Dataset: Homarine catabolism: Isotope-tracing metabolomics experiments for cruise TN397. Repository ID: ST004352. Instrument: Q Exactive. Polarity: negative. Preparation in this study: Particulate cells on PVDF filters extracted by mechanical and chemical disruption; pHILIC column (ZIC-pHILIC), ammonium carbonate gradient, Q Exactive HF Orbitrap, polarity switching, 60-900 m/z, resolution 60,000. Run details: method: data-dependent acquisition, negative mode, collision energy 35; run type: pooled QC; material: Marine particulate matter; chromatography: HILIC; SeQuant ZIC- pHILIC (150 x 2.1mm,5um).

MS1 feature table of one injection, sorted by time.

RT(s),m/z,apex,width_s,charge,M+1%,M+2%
821,132.9833,3.9e5,16,-,-,-
821,93.0334,2.0e5,36,-,-,-
821,76.9901,2.8e5,3,-,-,-
821,98.9657,5.9e5,2,-,-,-
821,95.0239,4.3e5,12,-,-,-
821,113.0345,1.3e5,27,-,-,-
821,61.0174,3.3e5,1,-,-,-
822,80.9157,1.3e5,158,-,-,-
822,100.0392,1.2e5,3,-,-,-
822,76.9901,2.9e5,3,-,-,-
822,111.0189,1.8e5,11,-,-,-
823,76.0028,2.1e5,26,-,-,-
823,100.0393,1.4e5,11,-,-,-
823,140.0456,1.0e5,9,-,-,-
823,86.0236,4.7e5,52,-,-,-
823,122.0349,4.1e5,1,-,-,-
823,84.0191,1.5e5,24,-,-,-
823,134.9809,1.2e5,60,-,-,-
824,80.9640,4.1e5,2,-,-,-
824,61.0174,3.5e5,2,-,-,-
825,122.0349,4.5e5,3,-,-,-
825,97.0396,2.9e5,4,-,-,-
825,93.0083,3.2e5,5,1,5,-
826,121.0397,2.0e5,6,1,13,-
827,148.9610,2.1e5,117,-,-,-
827,61.0024,9.7e4,2,-,-,-
827,61.1150,1.1e5,2,-,-,-
827,190.9743,1.1e5,88,-,-,-
827,119.0604,9.9e4,4,-,-,-
828,122.0349,3.8e5,3,-,-,-
828,111.0553,2.6e5,4,-,-,-
828,61.0165,5.9e5,2,-,-,-
828,121.0509,2.8e5,7,1,7,-
828,81.0446,6.1e5,2,-,-,-
829,61.0171,5.8e5,2,-,-,-
829,97.0396,1.9e5,3,-,-,-
832,122.0349,2.6e5,2,-,-,-
832,81.0446,4.0e5,3,-,-,-
832,95.0239,2.5e5,8,-,-,-
832,97.0396,1.9e5,4,-,-,-
834,61.1150,1.3e5,2,-,-,-
834,179.0555,1.3e5,9,-,-,-
834,61.0174,2.7e5,2,-,-,-
834,122.0349,2.5e5,3,-,-,-
834,99.0188,1.9e5,5,-,-,-
835,75.0075,1.7e5,8,-,-,-
836,122.0349,2.3e5,2,-,-,-
836,81.0446,3.7e5,6,-,-,-
836,82.0286,3.5e5,1,-,-,-
838,122.0349,2.2e5,2,-,-,-
838,61.0166,5.2e5,6,1,4,-
839,61.0173,4.1e5,1,1,5,-
839,61.0015,1.0e5,2,-,-,-
840,89.0133,9.2e4,6,-,-,-
840,100.0393,9.1e4,26,-,-,-
840,132.9833,3.6e5,12,-,-,-
840,82.0286,4.0e5,8,-,-,-
840,105.0447,3.7e5,14,-,-,-
842,81.0446,3.7e5,6,-,-,-
842,80.9640,3.5e5,2,-,-,-
842,76.9901,3.1e5,22,-,-,-
842,93.0334,1.8e5,16,-,-,-
842,122.0349,2.5e5,6,-,-,-
846,61.0167,5.3e5,1,-,-,-
846,105.0447,2.9e5,4,-,-,-
847,61.0174,2.0e5,4,-,-,-
847,81.0446,4.1e5,1,-,-,-
848,82.0286,3.9e5,2,-,-,-
848,122.0349,2.3e5,3,-,-,-
848,76.9901,2.7e5,3,-,-,-
849,81.0446,3.4e5,2,-,-,-
849,105.0447,3.0e5,5,-,-,-
849,89.0133,9.7e4,14,-,-,-
850,166.0536,1.4e5,34,-,-,-
851,61.0173,2.9e5,2,-,-,-
851,81.0446,3.7e5,6,-,-,-
853,76.9902,3.0e5,21,-,-,-
854,82.0286,3.7e5,5,-,-,-
854,61.0166,5.4e5,1,-,-,-
854,122.0349,2.4e5,2,-,-,-
855,121.0285,1.0e5,6,-,-,-
857,122.0349,2.6e5,2,-,-,-
857,61.1151,1.2e5,1,-,-,-
857,132.9833,3.6e5,19,-,-,-
857,80.9640,3.4e5,18,-,-,-
857,122.0349,2.8e5,2,-,-,-
857,125.0346,1.2e5,15,-,-,-
858,82.0399,5.0e5,29,-,-,-
858,97.0396,1.9e5,39,-,-,-
858,147.0667,1.4e5,33,-,-,-
858,86.0236,3.2e5,13,1,4,-
858,95.0239,3.0e5,23,-,-,-
858,123.0553,2.9e5,36,-,-,-
858,134.0350,2.6e5,8,-,-,-
858,112.9982,9.9e4,22,-,-,-
859,61.0170,3.9e5,1,-,-,-
859,61.0165,3.1e5,3,-,-,-
862,132.9833,3.5e5,7,-,-,-
862,81.0446,3.5e5,1,-,-,-
862,95.0239,2.6e5,11,-,-,-
862,120.0556,3.6e5,43,-,-,-
862,149.0460,1.0e5,33,-,-,-
863,61.0172,2.0e5,1,-,-,-
863,80.9640,3.3e5,4,-,-,-
865,61.0012,1.3e5,3,-,-,-
865,82.0287,4.2e5,3,-,-,-
865,81.0446,3.7e5,4,-,-,-
865,122.0349,2.8e5,6,1,7,-
870,118.9410,2.9e5,6,-,-,-
870,123.0553,2.8e5,7,-,-,-
870,122.0349,2.5e5,5,-,-,-
870,138.9368,2.3e5,6,-,-,-
870,96.9100,2.1e5,3,-,-,-
870,121.0285,1.2e5,13,-,-,-
871,76.9868,3.1e5,4,-,-,-
871,93.0334,2.5e5,19,-,-,-
871,143.1069,1.1e5,50,-,-,-
872,87.0076,1.7e5,73,-,-,-
872,66.0085,3.6e5,9,-,-,-
873,61.0358,2.4e5,5,-,-,-
873,111.0553,2.3e5,42,-,-,-
873,99.0187,2.3e5,4,-,-,-
873,217.8973,2.0e5,4,-,-,-
873,137.9398,2.8e5,6,-,-,-
873,100.9538,2.1e5,3,-,-,-
873,157.0150,3.8e5,693,-,-,-
874,195.6318,1.5e5,3,-,-,-
874,505.8564,4.0e5,9,-,-,-
874,81.9519,3.7e5,6,-,-,-
874,73.0283,2.5e5,7,-,-,-
874,91.0209,2.3e5,52,-,-,-
874,124.9540,4.4e5,9,-,-,-
874,294.8907,3.6e5,9,-,-,-
874,194.2259,2.1e5,7,-,-,-
875,95.9511,4.3e5,12,-,-,-
875,93.0334,3.1e5,2,-,-,-
875,315.8650,5.5e5,18,-,-,-
875,130.0401,4.4e5,5,-,-,-
875,191.0126,2.9e5,2,-,-,-
875,620.8506,2.6e5,9,-,-,-
875,407.8893,2.6e5,7,-,-,-
876,412.8318,5.9e5,9,-,-,-
876,100.9591,4.9e5,10,-,-,-
876,198.9186,2.2e5,11,-,-,-
876,195.6318,2.1e5,3,-,-,-
876,178.9119,1.4e5,3,-,-,-
876,232.8743,4.0e5,4,-,-,-
876,414.8285,1.9e5,5,-,-,-
876,390.8627,3.4e5,7,-,-,-
876,87.0076,2.9e5,3,-,-,-
876,226.0541,2.4e5,12,-,-,-
876,735.8447,1.5e5,3,-,-,-
877,174.9368,6.0e5,10,-,-,-
877,218.8934,2.5e5,8,-,-,-
877,75.0076,3.6e5,30,-,-,-
877,93.0334,2.4e5,3,-,-,-
878,435.9204,4.0e5,15,-,-,-
878,131.0353,4.0e5,2,-,-,-
878,123.0553,3.6e5,12,-,-,-
878,115.0753,3.2e5,14,-,-,-
878,191.0126,2.6e5,3,-,-,-
878,163.0618,2.5e5,4,-,-,-
878,428.8092,2.3e5,4,-,-,-
878,84.0080,3.6e5,13,-,-,-
878,91.0210,2.2e5,11,-,-,-
879,76.9688,2.1e5,3,-,-,-
880,90.0088,3.3e5,4,-,-,-
880,81.9519,3.2e5,6,-,-,-
880,171.0670,2.1e5,3,-,-,-
880,157.0511,2.5e5,12,-,-,-
880,73.0283,2.1e5,18,-,-,-
880,130.0401,4.4e5,4,-,-,-
880,118.0400,3.3e5,10,-,-,-
880,195.0679,2.6e5,4,-,-,-
880,217.8973,2.6e5,17,-,-,-
880,121.0510,2.3e5,4,-,-,-
880,147.0668,2.1e5,7,-,-,-
880,198.9269,2.0e5,3,-,-,-
880,148.0507,4.0e5,5,-,-,-
880,74.0235,3.5e5,16,-,-,-
880,110.0348,3.0e5,7,-,-,-
880,98.9030,2.8e5,4,-,-,-
880,150.0664,2.4e5,4,-,-,-
880,99.0072,2.4e5,2,-,-,-
881,194.7848,3.8e5,4,-,-,-
882,227.1408,1.5e5,1,-,-,-
882,226.0541,2.1e5,26,-,-,-
882,76.9688,1.8e5,1,-,-,-
883,428.8094,1.9e5,4,-,-,-
883,121.0284,1.6e5,2,-,-,-
883,407.8893,1.4e5,3,-,-,-
883,218.8936,2.5e5,7,-,-,-
883,95.0241,3.5e5,7,-,-,-
883,65.9973,3.3e5,4,-,-,-
883,93.0083,3.1e5,7,-,-,-
883,98.0234,3.0e5,12,-,-,-
883,87.0076,2.1e5,23,-,-,-
884,138.9367,3.6e5,9,-,-,-
884,194.2260,1.5e5,1,-,-,-
884,414.8280,2.3e5,4,-,-,-
